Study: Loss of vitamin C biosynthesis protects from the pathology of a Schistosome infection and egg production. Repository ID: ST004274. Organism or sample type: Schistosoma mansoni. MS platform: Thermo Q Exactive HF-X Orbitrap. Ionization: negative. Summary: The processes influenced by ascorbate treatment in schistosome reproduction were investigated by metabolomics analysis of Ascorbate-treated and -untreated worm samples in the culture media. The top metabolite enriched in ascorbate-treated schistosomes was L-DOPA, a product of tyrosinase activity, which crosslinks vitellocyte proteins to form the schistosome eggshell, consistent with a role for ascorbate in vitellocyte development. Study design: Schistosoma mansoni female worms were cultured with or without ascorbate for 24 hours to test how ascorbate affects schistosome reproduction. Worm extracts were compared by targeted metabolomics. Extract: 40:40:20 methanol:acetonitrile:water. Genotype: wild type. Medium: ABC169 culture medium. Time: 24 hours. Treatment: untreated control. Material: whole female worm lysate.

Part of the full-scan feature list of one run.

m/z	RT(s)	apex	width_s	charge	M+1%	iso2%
88.803	331	5.2e5	11	-	-	-
95.980	332	3.2e6	11	-	-	-
111.947	332	2.9e6	9	-	-	-
135.045	332	1.9e6	8	-	-	-
92.051	332	1.5e6	8	-	-	-
81.953	332	1.4e6	10	-	-	-
199.038	332	1.1e6	7	-	-	-
229.135	332	9.5e5	5	-	-	-
214.947	332	6.9e5	5	-	-	-
239.077	332	6.9e5	8	-	-	-
77.875	332	3.9e5	17	-	-	-
103.040	333	1.0e6	15	-	-	-
89.246	333	8.6e5	6	-	-	-
181.072	333	4.1e5	12	-	-	-
192.965	334	1.1e6	5	-	-	-
149.047	334	7.0e5	14	-	-	-
176.984	335	1.2e6	6	-	-	-
185.118	335	3.3e5	20	-	-	-
77.886	336	3.9e5	6	-	-	-
224.023	338	3.2e5	8	-	-	-
447.090	339	2.9e6	11	-	-	-
111.947	339	2.3e6	7	-	-	-
311.056	339	2.0e6	6	-	-	-
325.071	339	1.5e6	5	-	-	-
237.083	339	1.2e6	17	-	-	-
308.116	339	7.8e5	15	-	-	-
143.071	339	7.6e5	20	-	-	-
313.071	339	5.4e5	7	-	-	-
319.095	340	1.8e6	9	-	-	-
371.035	340	1.5e6	6	-	-	-
201.026	340	1.2e6	7	-	-	-
92.050	340	1.1e6	5	-	-	-
229.083	340	8.7e5	9	-	-	-
237.079	340	7.7e5	15	-	-	-
87.045	340	4.9e5	15	-	-	-
93.973	340	3.2e5	5	-	-	-
199.072	340	2.8e5	19	-	-	-
165.019	341	2.0e6	10	-	-	-
101.024	341	1.3e6	60	-	-	-
237.080	341	1.2e6	9	-	-	-
335.069	341	7.5e5	12	-	-	-
237.074	341	7.1e5	10	-	-	-
217.083	341	4.3e5	10	-	-	-
114.020	341	3.0e5	10	-	-	-
124.040	342	7.4e5	22	-	-	-
170.833	342	7.3e5	5	-	-	-
120.038	342	5.7e5	31	-	-	-
238.099	342	5.2e5	15	-	-	-
297.244	342	4.8e5	16	-	-	-
150.039	342	4.6e5	23	-	-	-
79.957	344	1.6e6	10	-	-	-
136.008	344	7.1e5	9	-	-	-
93.973	344	5.8e5	6	-	-	-
188.994	344	5.7e5	7	-	-	-
127.001	344	4.4e5	6	-	-	-
255.238	344	4.2e5	14	-	-	-
281.249	344	3.8e5	92	-	-	-
85.004	344	2.8e5	15	-	-	-
238.089	345	3.2e6	10	-	-	-
513.146	345	2.7e6	11	1	18	17
427.139	345	2.3e6	7	1	20	-
189.088	345	1.1e6	16	-	-	-
189.035	345	1.0e6	7	-	-	-
137.024	345	6.8e5	10	-	-	-
453.166	345	6.6e5	7	-	-	-
227.202	345	5.4e5	41	-	-	-
259.074	345	4.4e5	7	-	-	-
149.047	345	4.3e5	8	-	-	-
234.107	345	3.5e5	7	-	-	-
240.133	345	3.5e5	6	-	-	-
77.887	345	2.8e5	7	-	-	-
377.090	347	1.9e6	6	-	-	-
273.042	347	1.8e6	6	-	-	-
75.009	347	1.2e6	19	-	-	-
137.035	347	7.8e5	10	-	-	-
448.179	347	7.1e5	12	-	-	-
189.047	347	5.7e5	8	-	-	-
124.991	347	5.4e5	8	-	-	-
300.493	347	3.8e5	15	-	-	-
105.021	347	3.4e5	8	-	-	-
164.035	347	2.8e5	39	-	-	-
265.094	347	2.3e5	7	-	-	-
333.064	348	1.1e6	7	-	-	-
317.069	348	8.2e5	7	-	-	-
342.064	348	3.8e5	5	-	-	-
146.046	349	2.1e6	14	-	-	-
137.987	349	1.8e6	7	-	-	-
144.030	349	1.6e6	9	-	-	-
302.057	349	1.3e6	5	-	-	-
152.886	349	1.2e6	7	-	-	-
215.037	349	1.0e6	5	-	-	-
126.020	349	8.3e5	10	-	-	-
203.037	349	7.9e5	6	-	-	-
152.996	349	5.1e5	8	-	-	-
145.062	349	4.5e5	14	-	-	-
458.181	349	3.3e5	8	-	-	-
389.125	349	2.8e5	15	-	-	-
110.025	349	2.3e5	14	-	-	-
470.192	349	1.7e5	7	-	-	-
95.025	349	1.4e5	20	-	-	-
108.045	349	1.2e5	12	-	-	-
293.014	350	2.6e6	8	-	-	-
134.895	350	1.5e6	11	-	-	-
170.997	350	8.4e5	12	-	-	-
136.892	350	6.0e5	8	-	-	-
246.110	350	3.9e5	12	-	-	-
143.108	350	2.3e5	14	-	-	-
370.162	350	2.1e5	9	-	-	-
158.061	350	2.0e5	11	-	-	-
186.046	350	2.0e5	7	-	-	-
100.041	350	1.7e5	14	-	-	-
80.917	351	2.3e6	3	-	-	-
187.042	351	8.1e5	8	-	-	-
292.018	351	6.9e5	9	-	-	-
316.071	351	5.9e5	8	-	-	-
141.067	351	4.2e5	16	-	-	-
153.067	351	3.4e5	10	-	-	-
115.076	351	2.9e5	32	-	-	-
371.035	351	2.7e5	9	-	-	-
316.152	351	2.6e5	7	-	-	-
125.001	351	2.3e5	24	-	-	-
199.098	351	1.6e5	5	-	-	-
328.082	351	1.2e5	6	-	-	-
355.062	352	1.1e6	9	-	-	-
242.079	352	9.0e5	9	-	-	-
166.054	352	8.2e5	36	-	-	-
332.146	352	7.1e5	15	-	-	-
205.083	352	6.0e5	17	-	-	-
340.997	352	5.6e5	5	-	-	-
302.007	352	4.8e5	5	-	-	-
300.009	352	4.7e5	5	-	-	-
278.055	352	4.6e5	7	-	-	-
247.014	352	3.9e5	10	-	-	-
216.099	352	3.7e5	7	-	-	-
239.060	352	3.4e5	10	-	-	-
171.077	352	2.9e5	11	-	-	-
199.038	352	2.4e5	6	-	-	-
453.199	352	2.2e5	9	-	-	-
177.040	352	2.0e5	9	-	-	-
101.063	352	1.7e5	18	-	-	-
89.019	352	1.6e5	11	-	-	-
176.093	352	1.2e5	11	-	-	-
255.159	352	1.2e5	10	-	-	-
346.162	352	1.2e5	14	-	-	-
245.114	353	2.4e6	19	1	12	-
232.094	353	2.0e6	9	1	10	-
243.062	353	1.8e6	9	1	12	-
256.094	353	9.6e5	9	-	-	-
150.042	353	7.9e5	9	-	-	-
279.099	353	7.2e5	11	1	26	-
198.954	353	6.5e5	7	-	-	-
376.118	353	5.9e5	12	-	-	-
118.900	353	5.9e5	9	-	-	-
174.964	353	5.3e5	7	-	-	-
131.046	353	5.3e5	12	-	-	-
339.000	353	4.5e5	6	-	-	-
151.890	353	4.2e5	10	-	-	-
313.021	353	4.0e5	14	-	-	-
275.071	353	3.7e5	7	-	-	-
252.942	353	3.5e5	6	-	-	-
302.136	353	3.3e5	10	-	-	-
169.098	353	3.2e5	26	-	-	-
173.082	353	3.1e5	11	-	-	-
153.031	353	3.0e5	9	-	-	-
142.917	353	2.9e5	7	-	-	-
122.025	353	2.9e5	24	-	-	-
481.161	353	2.3e5	8	-	-	-
219.099	353	2.3e5	7	-	-	-
186.019	353	2.3e5	6	-	-	-
203.067	353	2.3e5	11	-	-	-
147.030	353	2.2e5	17	-	-	-
166.009	353	2.1e5	6	-	-	-
184.061	353	2.1e5	40	-	-	-
122.976	353	1.9e5	7	-	-	-
192.034	353	1.9e5	6	-	-	-
113.036	353	1.9e5	8	-	-	-
191.020	353	1.7e5	32	-	-	-
141.019	353	1.7e5	19	-	-	-
355.118	353	1.7e5	6	-	-	-
158.871	353	1.5e5	17	-	-	-
293.114	353	1.2e5	7	-	-	-
234.981	353	1.2e5	14	-	-	-
326.111	353	1.1e5	11	-	-	-
229.083	355	3.2e6	14	1	9	-
171.066	355	2.6e6	8	1	6	-
185.057	355	1.4e6	16	-	-	-
152.887	355	1.2e6	5	-	-	-
187.098	355	9.5e5	11	-	-	-
110.899	355	8.3e5	22	-	-	-
241.094	355	8.1e5	11	-	-	-
227.104	355	7.2e5	10	-	-	-
127.076	355	6.4e5	7	-	-	-
135.945	355	6.1e5	27	-	-	-
175.072	355	5.9e5	16	-	-	-
438.134	355	5.1e5	9	-	-	-
306.077	355	4.3e5	12	-	-	-
339.050	355	3.5e5	7	-	-	-
176.961	355	3.5e5	10	-	-	-
173.057	355	2.8e5	26	-	-	-
136.863	355	2.4e5	17	-	-	-
